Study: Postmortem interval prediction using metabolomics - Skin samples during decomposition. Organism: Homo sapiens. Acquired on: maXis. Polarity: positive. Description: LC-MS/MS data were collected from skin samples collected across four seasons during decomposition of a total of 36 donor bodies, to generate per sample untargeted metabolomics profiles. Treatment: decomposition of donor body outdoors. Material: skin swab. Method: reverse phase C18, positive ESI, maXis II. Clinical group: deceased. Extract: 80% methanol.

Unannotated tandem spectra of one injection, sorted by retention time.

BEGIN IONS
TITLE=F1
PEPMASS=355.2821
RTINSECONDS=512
96.0850 9
182.2081 13
222.0623 11
227.1464 16
230.1334 8
266.2376 9
273.2057 13
353.0127 10
353.2397 9
355.2870 100
END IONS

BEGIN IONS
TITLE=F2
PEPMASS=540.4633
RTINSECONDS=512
99.0226 16
138.0952 18
173.0934 16
174.1153 35
177.1068 17
245.1472 14
282.2665 19
299.2083 14
488.4502 13
540.4605 100
END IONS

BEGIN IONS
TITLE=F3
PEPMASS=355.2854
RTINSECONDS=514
125.1325 11
172.1248 10
179.1806 14
183.1217 10
211.7617 3
228.1612 11
267.2274 6
353.2555 10
353.2782 9
355.2828 100
END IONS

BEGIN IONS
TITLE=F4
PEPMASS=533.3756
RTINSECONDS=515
97.1018 4
117.0944 6
251.0683 5
274.0792 5
305.2771 5
417.2369 6
455.4079 4
471.3658 5
531.3655 10
533.3792 100
END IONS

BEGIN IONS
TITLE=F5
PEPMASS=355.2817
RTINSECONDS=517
164.0788 11
164.8901 4
273.1116 4
293.1385 11
353.2830 3
353.3122 11
355.2828 100
END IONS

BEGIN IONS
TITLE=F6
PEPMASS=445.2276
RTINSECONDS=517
111.1142 62
122.1009 54
186.1083 46
191.0813 46
209.1074 51
315.1088 48
333.1105 61
389.1761 53
403.3090 52
443.3465 100
END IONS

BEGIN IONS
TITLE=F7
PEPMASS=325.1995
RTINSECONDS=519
102.0908 61
130.1221 71
179.1482 69
206.1927 63
215.1471 100
225.1110 79
226.2100 20
269.1074 67
282.3150 36
323.1850 37
END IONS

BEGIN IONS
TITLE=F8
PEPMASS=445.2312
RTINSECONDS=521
159.1122 38
165.0900 23
393.3445 32
411.3509 23
411.3690 26
429.3697 25
443.3342 35
443.3651 29
443.3890 30
445.2342 100
END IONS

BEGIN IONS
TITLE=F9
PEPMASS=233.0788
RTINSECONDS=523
172.3861 6
233.0762 100
END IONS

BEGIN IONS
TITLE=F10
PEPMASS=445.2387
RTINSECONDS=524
95.0859 98
109.1061 63
173.0940 91
177.1841 84
199.1547 61
236.1959 81
275.2530 63
333.1146 100
403.3713 97
443.2997 89
END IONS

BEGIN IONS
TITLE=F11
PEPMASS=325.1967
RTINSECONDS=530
127.8507 6
156.9936 12
213.0476 9
254.1798 13
271.1811 18
294.2815 11
323.2645 16
325.1967 100
END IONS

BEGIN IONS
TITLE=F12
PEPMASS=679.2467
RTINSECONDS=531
216.7713 7
252.1690 8
301.2565 11
337.1060 77
338.0667 8
338.1243 7
338.1407 7
365.0808 12
365.1371 100
366.1379 33
END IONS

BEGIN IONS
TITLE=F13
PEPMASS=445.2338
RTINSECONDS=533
189.1357 25
231.1400 22
262.2664 20
333.1020 33
389.1672 20
407.4283 25
411.3617 29
412.3544 18
442.4152 19
443.3402 100
END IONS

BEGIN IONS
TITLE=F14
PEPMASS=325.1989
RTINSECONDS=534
227.1078 100
238.0897 86
256.2698 51
319.2003 37
323.1552 65
END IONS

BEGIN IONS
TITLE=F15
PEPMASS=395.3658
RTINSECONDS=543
127.1520 39
131.0845 34
145.0989 100
159.1173 35
173.1343 76
313.2764 40
337.1030 57
347.2683 43
376.4140 43
393.3627 51
END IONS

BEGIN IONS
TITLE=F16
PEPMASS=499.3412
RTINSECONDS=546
107.0823 4
235.2378 4
245.2325 6
264.0879 5
303.2386 4
305.1674 4
439.4004 4
496.3291 5
497.4207 10
499.3378 100
END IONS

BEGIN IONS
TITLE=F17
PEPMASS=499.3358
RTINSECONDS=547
135.0838 73
183.2140 34
215.0997 100
242.9908 64
265.2487 47
457.3302 45
466.4855 49
496.3665 40
496.4393 40
497.1937 40
END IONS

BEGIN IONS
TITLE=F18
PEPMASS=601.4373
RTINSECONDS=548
227.1949 17
317.1732 100
318.0579 10
365.1398 12
366.1434 10
411.3629 24
412.3712 12
413.3606 10
599.4740 14
601.4432 37
END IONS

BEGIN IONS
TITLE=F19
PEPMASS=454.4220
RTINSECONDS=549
198.1761 38
216.1889 22
226.2136 100
228.2274 18
244.1521 26
244.1815 18
244.2248 52
245.2297 19
254.2523 19
293.1134 23
END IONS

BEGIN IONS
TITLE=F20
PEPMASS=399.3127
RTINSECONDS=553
161.1043 23
163.0720 16
165.1651 19
187.0042 21
266.0051 17
303.3012 15
380.3051 16
383.3703 22
397.3219 19
399.3126 100
END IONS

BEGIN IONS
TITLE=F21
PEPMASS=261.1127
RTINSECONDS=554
184.0896 100
206.9938 58
END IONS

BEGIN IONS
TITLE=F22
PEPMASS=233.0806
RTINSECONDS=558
145.9932 9
189.1191 8
233.0825 100
END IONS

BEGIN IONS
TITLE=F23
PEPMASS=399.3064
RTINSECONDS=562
121.0994 9
157.0963 9
163.0795 15
197.9681 11
262.0485 9
397.3025 15
397.3299 29
397.3605 29
397.4360 8
399.3099 100
END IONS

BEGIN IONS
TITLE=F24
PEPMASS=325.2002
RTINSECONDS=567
185.8777 5
251.9111 20
257.2637 20
261.8806 21
269.1133 6
325.1991 100
END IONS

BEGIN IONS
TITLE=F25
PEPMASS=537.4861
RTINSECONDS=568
161.1350 16
178.0851 9
209.0162 10
262.2073 11
262.2582 10
264.2525 9
336.7563 10
518.4676 10
535.4460 16
537.4802 100
END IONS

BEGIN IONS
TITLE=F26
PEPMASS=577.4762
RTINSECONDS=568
127.0465 10
203.1215 11
299.2546 19
319.2132 22
319.2358 18
327.2023 10
337.0961 13
575.4034 20
575.4504 100
577.4746 92
END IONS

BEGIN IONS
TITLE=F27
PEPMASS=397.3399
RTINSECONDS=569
105.0734 33
135.1132 57
159.1091 39
173.1362 45
175.1042 32
255.2076 89
337.0948 43
377.2665 33
381.3276 35
395.3720 100
END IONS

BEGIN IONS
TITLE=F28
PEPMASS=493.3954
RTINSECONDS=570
254.2379 94
269.1418 100
270.1245 67
378.4112 94
381.2808 50
459.3657 73
465.7868 71
474.3219 98
489.8227 87
491.4361 67
END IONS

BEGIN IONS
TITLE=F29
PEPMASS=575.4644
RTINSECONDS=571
159.1096 24
261.0973 17
288.1349 18
319.1885 17
320.2239 32
337.1166 57
338.1222 23
449.3223 15
518.2590 15
575.4669 100
END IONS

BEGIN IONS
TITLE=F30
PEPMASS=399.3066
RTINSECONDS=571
81.0740 17
91.0487 14
125.0874 15
188.0917 15
288.2173 10
291.3066 16
322.1796 10
397.3430 43
397.3920 11
399.3115 100
END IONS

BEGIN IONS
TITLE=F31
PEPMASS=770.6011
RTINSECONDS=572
250.2566 21
262.2562 100
263.2571 52
280.2658 26
572.5214 30
590.5151 19
590.5527 42
608.5631 16
752.6078 96
753.5963 30
END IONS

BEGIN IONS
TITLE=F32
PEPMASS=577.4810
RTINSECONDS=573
143.1117 15
233.0573 15
261.0893 18
319.2241 24
321.2430 51
337.1033 25
338.0749 15
365.1305 32
463.2529 15
575.4457 100
END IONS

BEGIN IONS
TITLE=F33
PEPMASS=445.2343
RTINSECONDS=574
153.1639 28
165.0935 23
179.0391 26
179.0667 35
233.0793 26
259.0424 27
315.1043 44
443.2706 24
443.3339 59
445.2406 100
END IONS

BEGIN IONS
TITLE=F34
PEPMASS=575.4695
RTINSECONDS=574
95.0590 35
222.1594 41
227.2060 50
243.0954 36
277.1718 36
319.2307 100
337.1084 71
365.1278 56
366.1331 37
572.4320 37
END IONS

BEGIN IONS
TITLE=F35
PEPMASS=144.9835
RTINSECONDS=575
121.9676 64
125.1125 4
132.9579 9
144.9856 100
END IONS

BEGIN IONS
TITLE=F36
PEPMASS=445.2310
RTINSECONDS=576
123.1195 16
140.9601 15
226.1803 15
315.0969 29
371.1513 15
389.0990 16
389.1653 15
443.3151 28
443.3578 27
445.2267 100
END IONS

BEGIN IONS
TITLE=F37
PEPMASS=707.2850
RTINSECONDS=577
193.1250 7
227.1821 7
340.2758 7
365.0595 5
365.1345 100
366.1521 20
367.1552 14
439.2730 6
440.0932 5
704.4934 6
END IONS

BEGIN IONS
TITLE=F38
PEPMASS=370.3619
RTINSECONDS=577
97.1068 70
109.0981 94
133.0984 50
147.1188 92
149.1324 100
163.1616 74
215.1765 71
247.2273 51
257.2224 51
368.4196 52
END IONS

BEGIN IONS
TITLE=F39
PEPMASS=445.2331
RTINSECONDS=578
177.1725 77
233.0973 55
260.0359 53
287.1079 55
337.1129 52
389.1399 52
389.1961 86
443.2361 53
443.2838 87
443.3293 100
END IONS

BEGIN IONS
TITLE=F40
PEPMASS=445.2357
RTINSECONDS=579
179.0545 19
181.1232 14
233.0647 11
233.0806 12
315.0579 12
343.1749 18
389.1581 14
443.2234 12
443.3412 24
445.2396 100
END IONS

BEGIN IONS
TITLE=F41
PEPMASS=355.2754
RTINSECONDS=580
186.9857 8
352.9472 2
353.2003 6
355.2783 100
END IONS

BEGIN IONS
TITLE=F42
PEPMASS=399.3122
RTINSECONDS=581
127.1349 9
145.8997 9
151.1151 10
163.0708 13
205.0688 13
288.2848 8
382.3079 9
397.1523 12
397.3037 12
399.3066 100
END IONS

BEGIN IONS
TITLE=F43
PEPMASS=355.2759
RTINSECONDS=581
167.1663 5
245.2268 12
250.2498 8
295.2796 5
353.1951 14
355.2808 100
END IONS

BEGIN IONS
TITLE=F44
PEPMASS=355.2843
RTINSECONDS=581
134.8391 29
199.1219 65
288.8477 80
331.2964 66
336.1805 57
339.1781 100
353.2414 65
353.2652 60
END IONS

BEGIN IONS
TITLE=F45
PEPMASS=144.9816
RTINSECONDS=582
103.9527 9
121.9546 100
122.9668 45
END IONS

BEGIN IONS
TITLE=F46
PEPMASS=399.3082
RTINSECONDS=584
325.2066 6
338.0963 9
355.2589 9
380.3363 12
397.3023 17
397.3596 21
399.3078 100
END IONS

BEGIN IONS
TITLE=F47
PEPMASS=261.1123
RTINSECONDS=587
225.1474 5
261.1110 100
END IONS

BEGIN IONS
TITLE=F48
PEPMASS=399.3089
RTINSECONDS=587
138.1748 24
260.9927 100
337.0903 33
397.2154 42
END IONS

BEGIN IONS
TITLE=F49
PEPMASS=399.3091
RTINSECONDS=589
113.1006 100
113.1242 79
229.0729 46
240.7251 63
321.8240 27
360.2279 16
397.2817 95
END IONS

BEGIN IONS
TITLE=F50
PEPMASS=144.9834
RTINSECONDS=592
103.9561 42
116.9795 13
121.9201 20
121.9668 100
123.9700 18
133.9650 16
144.9854 79
END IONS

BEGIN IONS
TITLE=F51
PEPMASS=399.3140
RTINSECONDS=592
107.0388 22
210.8306 14
233.0902 13
299.1360 18
337.0875 19
339.1144 13
339.3859 10
350.1818 8
397.3558 19
399.3118 100
END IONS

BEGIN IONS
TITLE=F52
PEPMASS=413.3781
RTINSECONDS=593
95.0890 8
97.0612 21
109.0582 20
110.0699 8
163.1190 11
178.1314 8
213.1604 8
272.1766 11
388.0463 8
413.3833 100
END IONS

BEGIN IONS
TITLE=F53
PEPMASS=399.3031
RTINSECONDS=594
138.9168 4
139.1521 13
217.2018 11
297.2860 10
333.1690 12
337.0871 19
337.2589 6
380.3426 15
397.2198 4
399.3054 100
END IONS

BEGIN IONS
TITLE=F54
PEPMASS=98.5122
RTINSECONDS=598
77.9958 85
87.0054 100
92.9429 92
END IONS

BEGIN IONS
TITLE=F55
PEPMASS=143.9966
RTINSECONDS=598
99.9700 23
103.9573 26
112.9543 27
114.9665 29
115.9640 25
117.9693 39
121.9653 100
126.9687 31
132.9724 28
133.9675 34
END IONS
